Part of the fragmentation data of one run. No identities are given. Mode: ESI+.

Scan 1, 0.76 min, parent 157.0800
56.9649 73
69.0697 64
70.9417 88
72.9371 73
74.9374 94
78.9968 59
95.0677 61
95.9732 287
96.8917 74
106.9917 77
111.9683 999
113.1256 319
113.9634 184
115.9639 683
127.1630 52
139.9634 72
155.1906 143
157.0833 514

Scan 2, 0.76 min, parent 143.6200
84.9595 999
97.1012 45

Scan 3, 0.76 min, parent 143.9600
62.9290 43
70.0124 40
84.9595 999
85.9454 60
97.1011 63
102.0129 45
103.9554 397
104.0084 139
108.9613 52
121.9659 119
122.0190 105
126.9715 64

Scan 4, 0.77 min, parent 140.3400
57.9350 116
67.0541 95
67.9349 282
81.0332 97
81.0697 198
82.0135 92
85.9451 103
95.0489 62
95.0854 437
98.9611 999
108.9612 465
111.9682 238
113.9636 76
116.9719 310
123.0803 85
123.1164 40
126.9725 490

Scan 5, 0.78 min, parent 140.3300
57.9349 82
67.0542 84
67.9348 223
81.0697 103
82.0136 637
85.9451 74
95.0853 349
95.9736 45
97.0645 41
98.9611 999
99.9694 60
100.0243 86
108.9613 494
110.9528 43
111.9682 187
116.9716 409
123.0797 42
126.9724 456

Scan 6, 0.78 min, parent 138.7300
56.9422 149
56.9650 999
65.0386 238
69.0696 123
72.9369 157
81.0695 98
83.0491 351
84.9596 297
93.0334 323
93.0696 240
95.0488 94
95.0852 104
97.9686 105
98.9613 289
111.0439 816
113.9635 617
121.0283 105
121.1010 172

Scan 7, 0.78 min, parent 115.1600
56.9425 51
56.9650 500
62.0240 186
69.0699 683
70.0651 320
70.0732 41
71.0291 173
72.0809 116
72.9371 217
73.0646 124
73.9374 80
74.9377 243
75.0260 590
79.0541 136
82.0137 154
88.0756 999
97.0646 257

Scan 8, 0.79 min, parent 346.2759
75.0260 999
93.0364 58
117.0729 147
286.2193 582
304.2295 260

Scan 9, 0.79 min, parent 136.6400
55.9345 57
56.9425 628
72.9370 999
73.0647 84
74.0680 253
74.9527 622
81.0697 63
86.9528 45
90.1122 145
90.9476 667
95.0855 69
100.9321 180
104.9636 52
113.9640 53
118.0318 53
118.9425 519
132.9912 95

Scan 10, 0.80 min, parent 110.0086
56.9650 854
61.0074 700
68.8889 203
70.0125 999
72.9370 769
77.9986 609
78.9987 255
79.0177 382
87.0038 553
88.0041 359
100.0363 200
102.0089 209
103.0135 281
104.0332 124
105.0754 272
106.1255 366

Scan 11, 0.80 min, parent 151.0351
68.9821 222
73.0647 99
79.8932 87
82.0137 490
83.0144 47
86.9926 84
89.0596 62
95.8549 42
100.0244 69
108.8987 535
109.8848 63
110.0085 999
111.0094 117
111.1352 490
112.1517 57
117.0538 46
122.1323 40
128.0191 239

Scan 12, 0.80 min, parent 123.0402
56.9650 417
61.0074 861
61.9421 92
62.9016 45
68.8865 55
68.8900 106
68.9821 349
70.0125 999
79.0177 351
79.8932 49
82.0136 655
83.0143 53
86.9925 335
99.0596 41
100.0241 141
101.0026 51

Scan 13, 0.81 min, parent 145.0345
68.9821 129
82.0136 280
84.9595 775
86.9926 100
100.0242 52
103.9554 93
104.0084 47
110.0085 999
122.0189 42
128.0190 251

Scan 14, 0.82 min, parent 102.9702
53.0188 64
56.9650 999
61.0074 375
62.0239 202
70.0126 404
70.9804 73
71.0290 251
78.0368 62
79.0177 132
82.0137 266
83.0142 41
84.0113 61
84.9596 616

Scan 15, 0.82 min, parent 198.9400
55.9346 167
69.0699 641
70.9576 141
74.0964 210
84.9596 198
96.9608 958
98.9752 146
110.0085 189
111.0095 351
111.1168 260
112.0060 633
113.9635 241
114.9715 252
117.9346 390
128.9506 999
135.9451 256
140.0470 155
158.9609 327

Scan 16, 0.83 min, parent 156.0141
56.9650 466
68.9821 132
72.9370 497
82.0136 287
84.9595 54
86.9925 71
97.0007 95
97.9912 105
100.0242 57
110.0085 568
111.0094 61
113.9635 999
114.9653 61
115.9639 114
127.9790 60
128.0191 134

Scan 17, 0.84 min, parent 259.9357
84.0094 48
84.9596 525
129.0221 98
147.0326 98
172.9426 81
173.0483 584
190.9534 72
191.0589 344
198.9399 96
199.9411 550
200.9371 999
200.9722 61
216.9506 103
217.9520 418
218.9480 819
219.0538 560
219.8980 81
236.9586 96

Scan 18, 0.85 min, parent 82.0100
53.0188 126
58.9980 125
61.0851 38
61.0877 50
62.0239 500
62.9818 37
62.9845 35
67.0214 36
69.8794 37
69.8826 43
71.0057 25
71.0290 496
74.0018 39
75.8894 28
78.0368 34
79.8916 28
82.0137 999

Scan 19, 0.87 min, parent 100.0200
56.9650 999
61.0074 385
70.0125 440
70.9804 43
79.0177 140
82.0136 214

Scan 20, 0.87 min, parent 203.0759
56.9650 44
84.9596 309
85.0134 254
98.9752 35
103.0239 56
115.0065 57
129.0395 149
131.0551 96
145.0168 61
157.0708 210
161.0119 196
175.0813 740
176.0827 56
203.0762 999

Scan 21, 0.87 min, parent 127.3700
66.0189 57
68.9821 784
82.0136 999
86.9926 153
100.0242 119
110.0086 789

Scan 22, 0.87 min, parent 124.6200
56.9650 171
60.9578 242
61.0075 193
63.0038 403
69.9828 194
70.0126 288
70.9797 370
72.0090 514
79.0176 95
81.0142 201
82.0135 197
83.0142 596
84.0112 999
84.9596 260
87.9931 115
88.9524 100
88.9902 229
102.0218 143

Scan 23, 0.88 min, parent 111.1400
56.9650 829
61.0074 773
70.0126 999
70.9803 43
79.0178 364

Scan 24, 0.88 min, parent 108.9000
56.9650 982
61.0075 765
67.0123 54
68.9822 370
70.0126 999
70.9803 52
72.9371 183
74.0286 176
77.9988 59
79.0177 388
82.0137 367
83.0340 200
85.0134 495
86.0139 70
86.9927 101
87.0111 76
87.0420 56
103.0239 111

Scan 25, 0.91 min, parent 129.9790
56.9651 55
68.0165 49
68.9821 100
69.9828 358
70.9797 841
71.9403 51
71.9518 119
82.0137 133
83.0142 406
84.0112 999
84.9595 251
87.9933 86
88.9524 161
88.9901 225
101.0249 51
102.0217 104
111.0094 292
112.0061 833

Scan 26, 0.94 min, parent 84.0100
54.0174 94
56.9650 37
58.9979 27
59.9986 68
60.9954 160
62.0240 74
63.0228 394
68.0204 61
70.0303 27
72.0278 538
82.0137 183
84.0113 999

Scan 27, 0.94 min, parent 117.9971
82.0136 999
83.0142 102
100.0241 221

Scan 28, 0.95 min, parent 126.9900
56.9650 42
66.0189 48
68.9821 777
82.0136 999
84.9596 486
86.9926 199
100.0242 106
110.0086 813

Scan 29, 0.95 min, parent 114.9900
56.9650 999
62.0239 404
63.0227 90
69.0316 62
70.9804 54
71.0290 488
72.0277 107
78.0368 127
82.0136 695
83.0142 103
84.0112 136
100.0242 51

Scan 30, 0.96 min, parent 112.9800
56.9650 946
58.9609 81
60.9579 806
61.0074 342
63.0039 527
70.0125 534
71.0104 53
71.9401 315
71.9518 89
72.0090 999
72.9370 180
73.0120 100
79.0176 221
81.0143 323
82.0134 73
82.0177 52
84.0110 56
84.9595 693

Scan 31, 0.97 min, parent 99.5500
56.9650 999
61.0075 408
70.0126 435
79.0178 151
82.0137 230

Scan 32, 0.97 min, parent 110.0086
56.9650 939
61.0075 738
68.9820 41
70.0125 999
79.0178 433

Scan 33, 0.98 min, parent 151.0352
66.0190 74
68.9822 290
82.0137 520
83.0142 50
86.9926 68
100.0242 44
110.0086 999
111.0095 118
114.9876 71
128.0191 182

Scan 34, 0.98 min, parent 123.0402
56.9650 472
61.0074 920
68.9822 472
69.9829 52
70.0126 999
77.0204 46
79.0178 408
82.0137 955
83.0143 99
86.9926 241
100.0242 115

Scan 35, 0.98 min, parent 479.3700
84.9596 84
186.9224 103
198.9398 306
200.9376 52
200.9728 93
214.9172 999
216.9504 192
232.9277 186
328.8962 87
344.8750 56

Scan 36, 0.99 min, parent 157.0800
56.9650 999
68.9821 60
70.9802 53
82.0137 141
83.0143 43
84.0112 49
84.9596 78
97.9912 178
98.9751 61
110.0085 243
111.0094 91
112.0061 99
128.0191 45
157.0833 78

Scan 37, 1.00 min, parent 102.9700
56.9650 999
61.0074 343
62.0239 53
70.0126 352
70.9803 43
71.0290 68
79.0178 106
82.0137 146
84.0113 44
84.9596 748

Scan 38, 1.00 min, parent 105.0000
68.9821 999
69.9828 108
86.9926 323

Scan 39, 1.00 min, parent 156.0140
56.9650 999
68.9822 150
82.0137 281
84.9596 123
97.0008 83
97.9912 173
110.0086 600
111.0093 58
113.9637 54
128.0191 114

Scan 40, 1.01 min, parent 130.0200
56.9650 58
68.0165 52
68.9821 65
69.9828 280
70.9797 862
71.9403 49
71.9519 135
82.0137 120
83.0142 328
84.0112 999
84.9595 310
87.9934 57
88.9524 155
88.9902 189
102.0218 103
111.0093 280
112.0061 789
130.0165 142

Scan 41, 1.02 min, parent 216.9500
84.9596 945
88.9524 203
111.0442 49
129.9790 58
155.0702 230
158.0124 60
158.9280 52
170.9452 197
173.0810 238
175.0278 41
189.0974 204
192.9769 59
198.9400 999
199.9410 122
216.9504 581

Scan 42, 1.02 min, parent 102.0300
56.9650 999
61.0075 384
70.0126 413
70.9804 41
79.0178 125
82.0137 74
84.9596 225

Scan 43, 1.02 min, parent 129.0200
66.0190 51
68.9822 805
69.9829 242
70.9797 233
82.0137 999
83.0143 280
84.0113 299
86.9927 185
87.9933 56
88.9902 54
100.0243 94
110.0087 731
111.0095 239
112.0062 257
129.0204 49

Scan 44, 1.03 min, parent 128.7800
66.0189 68
68.9822 842
69.9828 154
82.0137 999
83.0142 187
84.0111 46
86.9926 168
100.0242 89
110.0086 740
111.0094 149
112.0061 47

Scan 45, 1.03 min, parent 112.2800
56.9650 999
58.9609 72
60.9577 302
61.0074 326
62.0053 70
63.0038 268
70.0125 361
70.9797 49
71.0107 51
71.9401 145
71.9519 136
72.0089 269
79.0178 82
81.0144 46
82.0136 200

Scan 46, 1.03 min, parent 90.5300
56.9650 999
61.0074 95
62.0240 104
70.0126 94
70.9803 41
71.0291 159
82.0137 230

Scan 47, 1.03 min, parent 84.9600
56.9650 999
62.0241 51
66.0690 55
82.0135 243
84.9595 638

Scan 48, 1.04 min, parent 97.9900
56.9650 999
61.0073 55
70.0124 48

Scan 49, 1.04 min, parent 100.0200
56.9650 999
61.0074 406
70.0125 445
79.0177 177
82.0136 131

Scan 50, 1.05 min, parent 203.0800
56.9647 19
84.9596 186
85.0133 123
98.9752 43
103.0240 30
125.9862 34
129.0394 68
131.0552 52
144.9921 20
145.0171 58
157.0708 138
161.0119 97
163.0275 19
175.0813 466
176.0829 45
185.0292 23
203.0761 999

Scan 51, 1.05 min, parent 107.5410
56.9650 826
58.0072 42
61.0074 905
67.0123 61
70.0126 999
70.9797 867
71.9518 76
74.0287 74
77.0203 83
79.0178 312
82.0136 60
83.0340 75
85.0134 170
86.0255 59
88.9525 109
88.9902 539
103.0058 65
103.0239 53

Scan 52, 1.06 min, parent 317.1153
84.9596 257
158.9278 41
170.9451 51
182.9627 48
186.9221 47
188.9556 41
198.9400 999
199.9417 97
200.9732 366
201.9739 42
214.9173 678
216.9506 676
217.9524 97
218.9827 101
228.9870 120
232.9275 117

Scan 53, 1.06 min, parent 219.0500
129.0220 40
173.0483 130
182.9623 315
183.9633 68
191.0588 74
200.9727 999
201.9738 221
214.9884 62
219.0536 53

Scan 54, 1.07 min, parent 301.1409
84.9594 255
162.9207 60
182.9630 56
186.9219 233
190.9153 207
198.9401 273
200.9386 192
200.9735 221
214.9174 941
216.9503 170
217.9521 57
218.9103 999
218.9469 63
231.0205 182
232.0213 70
232.9270 183
236.9209 192
301.1420 177

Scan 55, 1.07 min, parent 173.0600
68.9821 42
82.0136 101
84.9595 155
110.0085 999
128.0190 255

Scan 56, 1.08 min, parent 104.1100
56.9650 44
60.0809 82
60.9578 49
68.9821 999
82.0136 46
84.9595 48
86.9926 366
104.1068 527

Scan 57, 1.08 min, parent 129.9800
56.9649 44
68.9821 91
69.9828 322
70.0651 262
70.9797 821
71.9400 59
71.9518 103
82.0136 103
83.0142 397
84.0112 999
84.9596 430
87.9933 68
88.9524 157
88.9901 228
102.0218 115
111.0094 279
112.0061 801

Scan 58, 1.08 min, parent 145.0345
68.9822 119
82.0137 259
84.9596 919
86.9927 89
100.0243 43
110.0086 999
128.0192 223

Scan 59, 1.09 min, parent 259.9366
84.9596 463
171.9458 44
172.9422 80
173.0483 104
190.9530 55
191.0589 71
198.9400 105
199.9410 557
200.9370 999
216.9502 96
217.9517 455
218.9478 776
219.0535 96
232.9635 46
235.9620 50
236.9584 81

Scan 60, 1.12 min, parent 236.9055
84.9596 658
129.0221 112
147.0328 77
171.9460 53
172.9429 86
172.9775 70
173.0483 419
191.0588 284
199.9410 568
200.9370 999
200.9732 74
217.9518 416
218.9479 783
219.0538 323

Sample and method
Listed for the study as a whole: Bacteria, Fungi
MS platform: Q Exactive Plus
Preparation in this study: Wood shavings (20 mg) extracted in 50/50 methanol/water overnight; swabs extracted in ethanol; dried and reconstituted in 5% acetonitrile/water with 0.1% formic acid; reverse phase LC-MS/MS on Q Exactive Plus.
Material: wood shavings extract
Method: reverse phase LC-MS/MS, Q Exactive Plus
Extract: 50% methanol soak
Dataset: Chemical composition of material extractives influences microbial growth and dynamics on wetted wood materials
